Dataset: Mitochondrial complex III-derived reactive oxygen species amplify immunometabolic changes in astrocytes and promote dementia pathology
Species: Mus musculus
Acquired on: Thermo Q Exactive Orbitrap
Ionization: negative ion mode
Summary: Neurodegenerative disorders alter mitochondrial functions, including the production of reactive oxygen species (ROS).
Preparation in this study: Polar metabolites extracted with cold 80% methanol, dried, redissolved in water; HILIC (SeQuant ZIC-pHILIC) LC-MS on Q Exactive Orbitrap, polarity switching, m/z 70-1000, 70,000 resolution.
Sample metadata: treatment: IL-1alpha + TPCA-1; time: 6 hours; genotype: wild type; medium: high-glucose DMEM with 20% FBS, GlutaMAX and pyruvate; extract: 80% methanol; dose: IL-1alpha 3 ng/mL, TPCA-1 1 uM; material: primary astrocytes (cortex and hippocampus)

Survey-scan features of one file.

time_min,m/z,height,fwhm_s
8.35,237.992,4.2e4,39
8.35,502.076,2.8e4,10
8.37,256.067,3.3e5,15
8.37,196.059,7.0e4,14
8.37,398.079,4.7e4,12
8.37,136.015,2.4e4,48
8.39,176.981,2.5e5,125
8.39,187.042,2.0e5,5
8.39,178.978,1.1e5,110
8.39,204.026,8.0e4,79
8.39,138.031,5.4e4,37
8.39,187.038,4.8e4,16
8.39,238.989,4.2e4,44
8.39,203.056,3.0e4,20
8.39,199.033,2.5e4,9
8.41,480.081,3.6e4,15
8.41,133.052,3.5e4,30
8.41,125.900,2.5e4,26
8.43,216.013,3.5e4,101
8.43,141.012,3.0e4,50
8.43,121.041,2.7e4,84
8.45,211.082,9.7e4,18
8.45,352.049,7.7e4,13
8.45,205.997,6.1e4,20
8.45,176.056,3.4e4,13
8.45,168.066,2.5e4,89
8.48,270.047,1.6e5,13
8.48,150.017,5.3e4,11
8.48,368.006,5.0e4,23
8.48,205.000,4.6e4,19
8.48,292.029,3.7e4,14
8.48,273.021,3.1e4,11
8.48,214.057,2.6e4,13
8.48,148.970,2.5e4,19
8.48,226.012,2.5e4,5
8.50,204.000,3.8e5,23
8.50,143.991,2.4e5,28
8.50,213.013,2.2e5,13
8.50,210.038,2.0e5,17
8.50,185.994,4.6e4,15
8.50,209.949,4.1e4,15
8.50,206.974,4.0e4,15
8.50,292.041,2.9e4,11
8.50,412.058,2.7e4,10
8.52,214.022,2.4e5,17
8.52,286.003,1.6e5,26
8.52,236.003,1.2e5,14
8.52,346.011,6.6e4,18
8.52,507.042,5.3e4,23
8.52,427.036,4.1e4,27
8.52,128.030,4.1e4,20
8.52,428.014,3.6e4,13
8.52,152.023,3.2e4,22
8.52,177.981,3.0e4,42
8.52,128.039,2.8e4,15
8.52,346.035,2.8e4,37
8.52,434.052,2.6e4,9
8.54,181.947,2.6e4,28
8.58,156.912,1.8e5,5
8.58,158.910,9.5e4,5
8.58,112.922,6.1e4,6
8.58,179.955,2.5e4,15
8.60,155.010,8.2e4,19
8.63,310.096,7.1e4,20
8.63,485.048,4.3e4,25
8.63,145.098,3.1e4,27
8.65,234.976,2.1e5,10
8.65,231.978,1.8e5,9
8.65,238.981,1.0e5,68
8.65,379.003,8.2e4,23
8.65,236.971,7.8e4,9
8.65,232.974,4.0e4,13
8.65,329.021,3.3e4,9
8.65,591.012,2.4e4,18
8.69,127.001,2.0e5,17
8.71,269.013,6.6e4,13
8.71,189.007,6.5e4,15
8.71,188.010,5.6e4,15
8.75,208.934,2.6e4,10
8.80,361.007,2.5e4,5
8.82,220.119,2.7e5,14
8.82,146.082,1.3e5,15
8.82,201.035,4.5e4,43
8.82,299.073,3.6e4,9
8.82,254.948,3.3e4,47
8.84,71.014,3.2e5,6
8.84,343.049,5.4e4,28
8.86,180.033,1.8e5,19
8.86,341.171,3.3e4,11
8.86,132.066,3.1e4,38
8.90,360.097,1.5e5,7
8.90,278.124,6.2e4,19
8.90,269.088,3.1e4,15
8.90,201.038,2.4e4,42
8.92,281.107,2.8e5,7
8.92,239.077,2.0e5,19
8.92,263.097,1.3e5,16
8.92,208.119,1.3e5,7
8.92,308.098,1.3e5,15
8.92,425.177,9.8e4,10
8.92,425.190,6.7e4,11
8.92,346.161,6.7e4,10
8.92,198.090,6.6e4,11
8.92,319.142,6.4e4,9
8.92,278.043,6.4e4,16
8.92,95.014,5.6e4,20
8.92,180.073,5.2e4,16
8.92,171.027,4.8e4,24
8.92,283.166,4.7e4,9
8.92,546.228,3.0e4,7
8.92,277.073,2.6e4,19
8.92,203.067,2.6e4,11
8.92,185.056,2.5e4,78
8.94,131.035,3.5e5,24
8.94,144.030,1.8e5,16
8.94,149.045,1.8e5,17
8.94,464.239,1.3e5,9
8.94,261.059,1.1e5,25
8.94,213.025,4.9e4,25
8.94,485.199,3.9e4,10
8.94,365.169,3.8e4,11
8.94,304.125,3.8e4,9
8.94,381.143,3.1e4,9
8.94,276.054,2.6e4,11
8.96,324.093,6.5e4,10
8.96,182.070,5.7e4,16
8.96,367.129,4.0e4,11
8.96,192.033,2.9e4,14
8.96,507.180,2.8e4,7
8.96,567.187,2.5e4,7
8.96,444.133,2.4e4,11
8.98,127.015,4.0e5,42
8.98,322.078,3.6e5,20
8.98,85.029,1.4e5,22
8.98,259.129,1.4e5,12
8.98,231.036,1.3e5,24
8.98,383.122,1.1e5,14
8.98,442.120,9.6e4,16
8.98,159.015,5.2e4,34
8.98,238.025,3.9e4,19
8.98,133.052,3.6e4,28
8.98,119.050,3.3e4,12
8.98,225.061,3.0e4,21
8.98,197.045,2.7e4,43
9.00,321.067,3.0e5,20
9.00,261.046,9.2e4,20
9.00,344.072,9.0e4,19
9.00,203.056,8.8e4,25
9.00,171.015,8.2e4,26
9.00,403.057,8.2e4,28
9.00,277.033,7.5e4,25
9.00,226.083,6.4e4,10
9.00,403.070,5.6e4,26
9.00,443.132,4.8e4,14
9.00,324.075,4.7e4,17
9.00,205.052,4.6e4,24
9.00,265.044,3.9e4,19
9.00,202.048,3.9e4,19
9.00,465.112,3.3e4,16
9.00,405.103,3.1e4,16
9.00,524.108,2.6e4,7
9.00,426.063,2.6e4,28
9.00,179.048,2.6e4,13
9.02,404.081,9.3e4,22
9.02,282.033,5.2e4,26
9.02,284.051,4.2e4,21
9.02,300.025,3.5e4,25
9.02,83.014,3.3e4,22
9.02,132.038,2.4e4,23
9.02,360.034,2.4e4,24
9.04,153.017,1.1e5,28
9.04,344.060,5.8e4,25
9.04,215.024,3.9e4,20
9.04,272.054,3.9e4,13
9.04,253.093,3.7e4,96
9.04,89.022,3.4e4,31
9.04,215.043,3.4e4,21
9.06,306.968,9.7e4,13
9.06,185.022,8.8e4,10
9.06,404.060,3.2e4,26
9.06,305.054,3.0e4,10
9.13,156.912,1.5e5,6
9.13,158.910,7.5e4,6
9.13,112.922,4.4e4,5
9.15,234.976,2.0e5,8
9.15,231.978,1.8e5,8
9.15,236.971,8.5e4,8
9.15,175.072,5.9e4,13
9.15,426.042,4.3e4,13
9.15,427.037,3.3e4,29
9.15,237.992,3.1e4,34
9.15,301.026,2.8e4,30
9.15,359.023,2.5e4,28
9.17,168.078,1.1e5,14
9.21,201.016,4.4e4,40
9.24,425.040,8.9e4,32
9.26,321.042,8.2e4,18
9.26,193.013,4.3e4,13
9.26,255.096,3.1e4,10
9.26,320.971,2.6e4,35
